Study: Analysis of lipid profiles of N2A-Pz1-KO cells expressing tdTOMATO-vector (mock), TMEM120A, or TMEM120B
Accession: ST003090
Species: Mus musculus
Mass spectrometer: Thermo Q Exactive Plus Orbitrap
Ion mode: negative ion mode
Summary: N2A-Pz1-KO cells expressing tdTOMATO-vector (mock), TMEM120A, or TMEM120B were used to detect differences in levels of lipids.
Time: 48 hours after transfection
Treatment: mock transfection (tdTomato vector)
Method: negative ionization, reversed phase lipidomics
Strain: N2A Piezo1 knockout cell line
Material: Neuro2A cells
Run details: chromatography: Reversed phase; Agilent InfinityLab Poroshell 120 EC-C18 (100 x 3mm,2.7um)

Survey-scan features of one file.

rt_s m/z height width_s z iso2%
994 928.873 7.8e4 11 1 -
994 953.844 6.0e4 10 1 32
995 969.794 4.5e4 13 1 -
996 993.838 3.1e5 14 1 -
996 979.859 5.1e4 10 1 -
997 429.053 6.7e4 24 - -
999 594.963 7.6e4 288 - -
1000 787.830 9.2e4 17 - -
1000 286.039 7.7e4 6 - -
1000 621.923 4.6e4 113 - -
1004 773.815 5.1e4 23 - -
1005 879.796 5.7e4 11 - -
1005 788.833 5.1e4 20 - -
1006 877.790 2.5e5 10 1 -
1009 903.805 1.3e5 11 1 22
1011 286.039 9.0e4 8 - -
1011 930.888 4.8e4 10 1 -
1011 429.054 6.6e4 16 - -
1013 1022.872 7.0e4 12 - -
1014 286.039 7.8e4 2 - -
1016 286.039 8.3e4 4 - -
1016 1021.868 9.9e4 15 - -
1017 429.053 6.9e4 9 - -
1022 286.039 9.1e4 10 - -
1022 345.969 6.0e4 60 - -
1023 365.956 5.1e4 40 - -
1025 829.877 6.6e4 18 1 -
1026 429.054 8.0e4 8 - -
1026 890.869 6.3e4 9 - -
1027 905.821 6.0e4 10 - -
1027 830.847 6.0e4 11 1 27
1028 429.054 8.4e4 3 - -
1029 315.254 7.0e4 315 - -
1031 429.054 9.1e4 3 - -
1032 350.125 7.6e4 369 - -
1033 286.039 8.2e4 2 - -
1034 429.053 7.4e4 6 - -
1034 343.285 6.1e4 251 - -
1034 241.056 5.1e4 104 - -
1035 624.920 5.9e4 347 - -
1037 286.039 9.7e4 7 - -
1040 429.054 8.0e4 11 - -
1041 286.039 8.6e4 2 - -
1042 201.113 5.2e4 205 - -
1044 286.039 1.0e5 4 - -
1045 1053.888 5.6e4 9 1 -
1045 345.085 5.7e4 93 - -
1047 343.124 1.5e5 405 1 -
1047 432.868 9.7e4 192 - -
1047 243.180 6.6e4 151 - -
1047 429.053 5.7e4 5 - -
1048 286.039 8.6e4 3 - -
1048 261.067 5.2e4 13 - -
1049 213.186 1.3e5 380 - -
1049 342.091 7.5e4 78 - -
1050 859.883 1.6e5 12 1 -
1050 340.210 9.7e4 13 - -
1050 239.096 6.7e4 9 - -
1050 271.228 5.5e4 82 - -
1050 233.103 5.3e4 187 - -
1050 895.859 4.8e4 10 1 -
1050 313.192 4.3e4 12 - -
1050 918.900 2.3e5 12 - -
1050 239.129 9.4e4 7 - -
1050 921.874 6.5e4 16 1 -
1051 315.056 1.7e5 399 - -
1051 429.054 6.4e4 4 - -
1052 858.880 2.5e5 12 - -
1052 399.252 1.0e5 40 - -
1052 479.323 1.7e5 418 - -
1052 919.903 1.6e5 11 1 -
1052 292.025 1.4e5 426 - -
1053 286.039 9.4e4 5 - -
1053 257.240 1.2e5 181 - -
1053 368.242 1.0e5 14 - -
1053 427.283 1.0e5 306 - -
1053 315.093 9.5e4 400 - -
1053 343.051 5.5e4 110 - -
1054 894.856 7.1e4 10 - -
1054 429.054 6.0e4 3 - -
1055 286.039 1.1e5 3 - -
1057 285.271 1.5e5 387 - -
1058 429.054 8.0e4 5 - -
1059 239.129 9.1e4 4 - -
1061 344.092 8.1e4 295 - -
1063 278.184 4.5e4 241 - -
1063 429.054 1.1e5 10 - -
1065 286.039 1.0e5 15 - -
1067 239.096 5.8e4 16 - -
1068 239.129 8.6e4 16 - -
1073 228.205 5.0e4 227 - -
1075 286.039 1.1e5 9 - -
1082 286.039 1.2e5 19 - -
1088 239.096 5.6e4 14 - -
1088 257.015 5.1e4 147 - -
1095 286.000 5.0e4 13 - -
1099 239.129 9.2e4 32 - -
1102 239.096 6.5e4 29 - -
1104 323.007 4.8e4 17 - -
1105 286.039 1.3e5 8 - -
1109 286.039 1.3e5 4 - -
1111 318.950 4.9e4 123 - -
1120 262.988 5.2e4 240 - -
1124 239.096 6.1e4 23 - -
1132 286.039 1.4e5 27 - -
1132 239.129 8.3e4 19 - -
1132 366.271 1.4e5 331 1 -
1133 487.013 4.4e4 46 - -
1138 324.179 5.0e4 11 - -
1138 239.129 7.3e4 4 - -
1139 211.059 4.5e4 72 - -
1143 514.032 4.4e4 25 - -
1144 239.096 5.4e4 7 - -
1148 293.179 6.9e4 394 - -
1149 286.039 1.4e5 16 - -
1150 257.240 1.1e5 104 - -
1151 239.096 5.2e4 12 - -
1152 405.301 5.3e4 201 - -
1152 405.010 5.8e4 268 - -
1154 468.247 7.7e4 97 - -
1155 396.146 6.6e4 267 - -
1156 345.969 9.2e4 252 - -
1157 286.039 1.2e5 2 - -
1160 205.037 5.8e4 161 - -
1161 286.039 1.2e5 7 - -
1162 239.129 8.2e4 7 - -
1163 410.162 5.4e4 266 - -
1164 379.156 5.9e4 188 - -
1164 368.931 4.6e4 34 - -
1165 239.096 4.8e4 5 - -
1168 286.039 1.3e5 13 1 -
1171 239.129 6.8e4 10 - -
1173 450.245 4.4e4 5 - -
1179 286.039 1.3e5 3 - -
1181 286.039 1.3e5 12 - -
1184 239.129 7.2e4 4 - -
1189 239.129 7.0e4 6 - -
1190 211.098 5.8e4 76 - -
1193 239.096 5.5e4 8 - -
1195 347.051 3.4e5 272 - -
1197 239.129 6.2e4 5 - -
1199 286.039 1.3e5 11 - -
1203 481.255 8.3e4 240 - -
1203 447.270 1.6e5 260 - -
1203 239.129 7.0e4 9 - -
1203 239.096 4.6e4 5 - -
1207 338.239 1.3e5 355 - -
1212 239.129 6.5e4 4 - -
1213 239.096 5.0e4 9 - -
1215 219.007 6.5e4 124 - -
1215 393.172 1.2e5 338 - -
1216 239.096 6.5e4 2 - -
1216 593.060 5.2e4 133 - -
1220 239.095 6.0e4 6 - -
1221 286.039 1.5e5 22 - -
1221 705.922 4.7e4 109 - -
1222 239.129 7.6e4 3 - -
1225 239.096 5.7e4 23 - -
1227 239.129 7.5e4 13 - -
1227 422.214 4.4e4 72 - -
1227 370.013 1.7e5 267 - -
1228 288.010 2.0e5 269 - -
1229 286.039 1.5e5 20 - -
1231 257.240 6.8e4 3 - -
1232 216.992 5.5e4 12 - -
1235 211.064 4.3e4 38 - -
1240 239.129 7.7e4 3 - -
1241 509.286 6.4e4 220 - -
1243 257.240 8.9e4 31 - -
1244 454.991 4.4e4 133 - -
1246 448.274 4.6e4 118 - -
1247 239.129 7.5e4 8 - -
1247 239.096 6.0e4 10 - -
1251 286.039 1.6e5 12 1 -
1251 424.997 1.3e5 271 - -
1257 407.187 1.1e5 275 - -
1257 432.029 6.1e4 201 - -
1259 239.129 7.3e4 8 - -
1261 344.991 7.0e4 264 - -
1263 348.054 7.3e4 231 - -
1264 286.039 1.5e5 8 1 -
1264 239.129 6.6e4 9 - -
1267 529.273 5.3e4 113 - -
1268 419.239 2.0e5 272 - -
1268 239.096 5.9e4 13 - -
1273 239.129 6.1e4 4 - -
1275 509.975 5.3e4 91 - -
1276 239.129 6.1e4 3 - -
1276 429.154 4.5e4 7 - -
1276 489.190 4.4e4 26 - -
1277 342.994 1.8e5 315 - -
1279 286.039 1.4e5 17 - -
1280 239.095 5.4e4 3 - -
1281 202.026 2.0e5 27 - -
1283 427.972 8.1e4 247 - -
1283 239.095 5.4e4 3 - -
1283 426.994 5.0e4 35 - -
1284 286.039 1.6e5 8 - -
1284 257.240 9.5e4 29 - -
1284 239.129 7.0e4 7 - -
